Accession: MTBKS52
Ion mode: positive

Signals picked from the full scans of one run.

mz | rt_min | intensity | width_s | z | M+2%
466.448 | 14.54 | 1.2e1 | 4 | - | -
566.577 | 14.54 | 1.1e1 | 4 | - | -
594.623 | 14.54 | 8.1e0 | 4 | - | -
137.964 | 14.54 | 7.1e0 | 5 | - | -
478.461 | 14.54 | 6.1e0 | 4 | - | -
284.920 | 14.54 | 2.5e1 | 5 | - | -
241.896 | 14.54 | 1.9e1 | 4 | - | -
144.988 | 14.54 | 1.7e1 | 15 | - | -
453.787 | 14.54 | 1.1e1 | 4 | - | -
449.275 | 14.54 | 1.0e1 | 4 | - | -
530.502 | 14.54 | 3.0e0 | 5 | - | -
110.021 | 14.55 | 1.7e1 | 10 | - | -
487.346 | 14.55 | 6.5e0 | 4 | - | -
505.277 | 14.56 | 1.6e1 | 5 | - | -
543.201 | 14.56 | 1.5e1 | 4 | - | -
466.276 | 14.57 | 1.8e1 | 6 | - | -
112.110 | 14.57 | 7.1e0 | 5 | - | -
115.967 | 14.59 | 2.7e1 | 9 | - | -
541.206 | 14.59 | 2.0e1 | 5 | - | -
137.970 | 14.59 | 9.1e0 | 5 | - | -
493.455 | 14.59 | 6.1e0 | 3 | - | -
145.961 | 14.60 | 2.5e1 | 7 | - | -
480.483 | 14.60 | 7.1e0 | 3 | - | -
223.996 | 14.60 | 3.0e1 | 6 | - | -
112.978 | 14.60 | 5.1e0 | 5 | - | -
188.988 | 14.60 | 5.0e0 | 5 | - | -
566.589 | 14.61 | 7.4e0 | 4 | - | -
607.605 | 14.61 | 7.1e0 | 5 | - | -
399.306 | 14.61 | 7.1e0 | 3 | - | -
145.955 | 14.62 | 2.2e1 | 8 | - | -
539.195 | 14.62 | 2.2e1 | 2 | - | -
604.615 | 14.62 | 6.1e0 | 3 | - | -
113.971 | 14.63 | 1.0e1 | 6 | - | -
285.923 | 14.63 | 9.1e0 | 4 | - | -
100.958 | 14.63 | 7.3e0 | 4 | - | -
562.539 | 14.63 | 7.1e0 | 4 | - | -
561.527 | 14.63 | 6.1e0 | 3 | - | -
186.987 | 14.64 | 3.5e1 | 7 | - | -
144.983 | 14.64 | 1.6e1 | 8 | - | -
641.111 | 14.64 | 4.1e0 | 4 | - | -
654.338 | 14.65 | 2.4e1 | 4 | - | -
507.284 | 14.65 | 1.6e1 | 7 | - | -
569.605 | 14.65 | 5.1e0 | 5 | - | -
124.087 | 14.65 | 3.0e0 | 3 | - | -
304.902 | 14.66 | 3.0e0 | 4 | - | -
494.473 | 14.67 | 1.7e1 | 4 | - | -
639.320 | 14.67 | 1.3e1 | 5 | - | -
111.952 | 14.67 | 5.1e0 | 4 | - | -
485.296 | 14.68 | 1.0e1 | 4 | - | -
660.271 | 14.68 | 6.1e0 | 3 | - | -
639.154 | 14.69 | 1.8e1 | 4 | - | -
270.099 | 14.69 | 1.4e1 | 12 | - | -
448.259 | 14.69 | 1.4e1 | 6 | - | -
602.573 | 14.69 | 1.0e1 | 5 | - | -
568.575 | 14.69 | 8.0e0 | 8 | - | -
536.526 | 14.70 | 1.1e1 | 8 | - | -
604.572 | 14.71 | 7.1e0 | 4 | - | -
141.000 | 14.71 | 3.6e1 | 5 | - | -
576.538 | 14.71 | 8.4e0 | 3 | - | -
554.578 | 14.72 | 1.0e1 | 4 | - | -
506.470 | 14.72 | 9.7e0 | 5 | - | -
593.587 | 14.72 | 6.1e0 | 7 | - | -
286.924 | 14.73 | 1.6e1 | 5 | - | -
156.998 | 14.73 | 1.1e1 | 4 | - | -
676.668 | 14.74 | 8.1e0 | 5 | - | -
111.589 | 14.74 | 4.1e0 | 5 | - | -
244.904 | 14.75 | 9.2e0 | 4 | - | -
482.488 | 14.76 | 1.3e1 | 4 | - | -
466.434 | 14.76 | 1.1e1 | 4 | - | -
518.479 | 14.76 | 9.9e0 | 4 | - | -
284.913 | 14.76 | 3.1e1 | 8 | - | -
102.128 | 14.76 | 1.2e1 | 12 | - | -
579.581 | 14.76 | 8.1e0 | 5 | - | -
149.031 | 14.77 | 6.1e0 | 5 | - | -
675.680 | 14.77 | 5.1e0 | 5 | - | -
245.885 | 14.78 | 3.0e1 | 8 | - | -
145.958 | 14.78 | 2.3e1 | 4 | - | -
101.971 | 14.78 | 5.1e0 | 6 | - | -
165.998 | 14.79 | 1.8e1 | 6 | - | -
632.622 | 14.79 | 1.0e1 | 10 | - | -
544.481 | 14.79 | 8.1e0 | 5 | - | -
576.567 | 14.79 | 7.1e0 | 5 | - | -
542.208 | 14.79 | 7.1e0 | 3 | - | -
103.961 | 14.79 | 6.1e0 | 5 | - | -
538.546 | 14.80 | 1.4e1 | 8 | - | -
637.672 | 14.80 | 8.1e0 | 6 | - | -
101.074 | 14.81 | 3.0e1 | 21 | - | -
547.502 | 14.81 | 4.1e0 | 6 | - | -
284.919 | 14.82 | 3.3e1 | 5 | - | -
117.963 | 14.82 | 1.2e1 | 4 | - | -
285.918 | 14.82 | 9.4e0 | 5 | - | -
167.988 | 14.82 | 4.1e0 | 5 | - | -
186.983 | 14.83 | 3.8e1 | 13 | - | -
588.552 | 14.84 | 9.1e0 | 5 | - | -
492.474 | 14.84 | 7.6e0 | 4 | - | -
572.521 | 14.84 | 6.1e0 | 4 | - | -
594.609 | 14.85 | 1.5e1 | 4 | - | -
448.265 | 14.85 | 1.3e1 | 3 | - | -
244.894 | 14.86 | 1.8e1 | 6 | - | -
496.479 | 14.86 | 1.6e1 | 5 | - | -
453.846 | 14.86 | 4.1e0 | 5 | - | -
538.203 | 14.86 | 3.0e0 | 4 | - | -
314.287 | 14.87 | 9.8e0 | 4 | - | -
540.550 | 14.87 | 9.1e0 | 4 | - | -
142.995 | 14.87 | 2.4e1 | 8 | - | -
566.566 | 14.87 | 1.6e1 | 5 | - | -
125.975 | 14.87 | 1.1e1 | 5 | - | -
638.660 | 14.87 | 1.0e1 | 5 | - | -
541.200 | 14.88 | 2.1e1 | 6 | - | -
494.481 | 14.88 | 1.5e1 | 4 | - | -
102.128 | 14.88 | 1.4e1 | 6 | - | -
113.970 | 14.88 | 1.1e1 | 6 | - | -
339.357 | 14.88 | 9.1e0 | 2 | - | -
428.456 | 14.88 | 5.1e0 | 5 | - | -
110.967 | 14.88 | 5.1e0 | 4 | - | -
453.445 | 14.88 | 4.1e0 | 5 | - | -
144.987 | 14.89 | 2.5e1 | 11 | - | -
137.970 | 14.89 | 1.0e1 | 4 | - | -
662.654 | 14.89 | 1.0e1 | 5 | - | -
521.502 | 14.90 | 1.1e1 | 4 | - | -
124.968 | 14.90 | 8.1e0 | 5 | - | -
625.672 | 14.90 | 4.1e0 | 3 | - | -
578.583 | 14.91 | 1.5e1 | 2 | - | -
650.666 | 14.91 | 1.5e1 | 4 | - | -
100.966 | 14.91 | 8.0e0 | 6 | - | -
167.987 | 14.91 | 7.1e0 | 4 | - | -
522.501 | 14.92 | 1.3e1 | 4 | - | -
590.563 | 14.93 | 1.3e1 | 5 | - | -
605.616 | 14.93 | 8.3e0 | 6 | - | -
103.960 | 14.93 | 6.1e0 | 3 | - | -
314.281 | 14.93 | 1.0e1 | 9 | - | -
716.199 | 14.93 | 8.1e0 | 8 | - | -
646.627 | 14.93 | 8.1e0 | 4 | - | -
244.887 | 14.94 | 2.6e1 | 4 | - | -
606.595 | 14.94 | 2.2e1 | 2 | - | -
624.652 | 14.94 | 1.4e1 | 5 | - | -
102.132 | 14.94 | 1.2e1 | 3 | - | -
498.503 | 14.94 | 1.2e1 | 3 | - | -
188.986 | 14.94 | 9.1e0 | 6 | - | -
595.609 | 14.94 | 6.1e0 | 5 | - | -
142.998 | 14.95 | 2.2e1 | 4 | - | -
564.560 | 14.95 | 1.9e1 | 4 | - | -
632.611 | 14.95 | 1.3e1 | 5 | - | -
313.284 | 14.96 | 3.7e1 | 7 | - | -
594.619 | 14.96 | 1.6e1 | 5 | - | -
550.543 | 14.96 | 1.4e1 | 4 | - | -
548.514 | 14.97 | 2.2e1 | 5 | - | -
110.022 | 14.97 | 2.0e1 | 9 | - | -
646.640 | 14.97 | 1.2e1 | 3 | - | -
494.831 | 14.98 | 1.4e1 | 4 | - | -
468.448 | 14.98 | 8.1e0 | 8 | - | -
112.971 | 14.98 | 8.1e0 | 6 | - | -
560.535 | 14.98 | 1.4e1 | 6 | - | -
142.994 | 14.99 | 3.3e1 | 6 | - | -
541.220 | 14.99 | 1.8e1 | 4 | - | -
188.981 | 14.99 | 8.1e0 | 7 | - | -
102.512 | 14.99 | 8.1e0 | 4 | - | -
590.578 | 15.00 | 1.5e1 | 5 | - | -
113.521 | 15.00 | 1.2e1 | 4 | - | -
676.660 | 15.02 | 1.2e1 | 4 | - | -
623.633 | 15.03 | 9.1e0 | 4 | - | -
622.652 | 15.04 | 1.7e1 | 4 | - | -
131.539 | 15.04 | 7.4e0 | 5 | - | -
142.992 | 15.04 | 3.4e1 | 4 | - | -
554.560 | 15.04 | 1.8e1 | 4 | - | -
576.554 | 15.04 | 1.6e1 | 7 | - | -
113.964 | 15.04 | 1.5e1 | 4 | - | -
582.593 | 15.04 | 1.4e1 | 4 | - | -
111.281 | 15.04 | 1.0e1 | 5 | - | -
616.608 | 15.04 | 1.0e1 | 9 | - | -
101.972 | 15.05 | 1.0e1 | 8 | - | -
101.510 | 15.06 | 3.6e1 | 18 | - | -
138.983 | 15.06 | 3.1e1 | 26 | - | -
549.518 | 15.06 | 1.1e1 | 4 | - | -
558.492 | 15.06 | 9.1e0 | 5 | - | -
165.998 | 15.07 | 3.3e1 | 8 | - | -
578.569 | 15.07 | 2.3e1 | 4 | - | -
158.972 | 15.07 | 2.2e1 | 4 | - | -
524.523 | 15.07 | 2.2e1 | 5 | - | -
518.496 | 15.07 | 1.2e1 | 4 | - | -
618.605 | 15.08 | 1.8e1 | 4 | - | -
579.586 | 15.08 | 1.4e1 | 5 | - | -
102.509 | 15.08 | 1.3e1 | 5 | - | -
114.016 | 15.09 | 2.6e1 | 9 | - | -
580.586 | 15.09 | 2.2e1 | 8 | - | -
156.990 | 15.09 | 2.0e1 | 5 | - | -
630.596 | 15.09 | 1.3e1 | 3 | - | -
124.961 | 15.09 | 1.1e1 | 3 | - | -
648.659 | 15.09 | 2.6e1 | 8 | - | -
113.969 | 15.09 | 2.2e1 | 4 | - | -
506.476 | 15.09 | 1.9e1 | 4 | - | -
137.969 | 15.09 | 1.4e1 | 3 | - | -
499.532 | 15.09 | 7.1e0 | 5 | - | -
117.965 | 15.10 | 2.9e1 | 21 | - | -
286.916 | 15.10 | 2.7e1 | 6 | - | -
550.535 | 15.10 | 2.1e1 | 6 | - | -
632.627 | 15.10 | 1.9e1 | 6 | - | -
541.219 | 15.10 | 1.5e1 | 7 | - | -
456.470 | 15.10 | 8.1e0 | 4 | - | -
505.265 | 15.11 | 1.4e1 | 5 | - | -
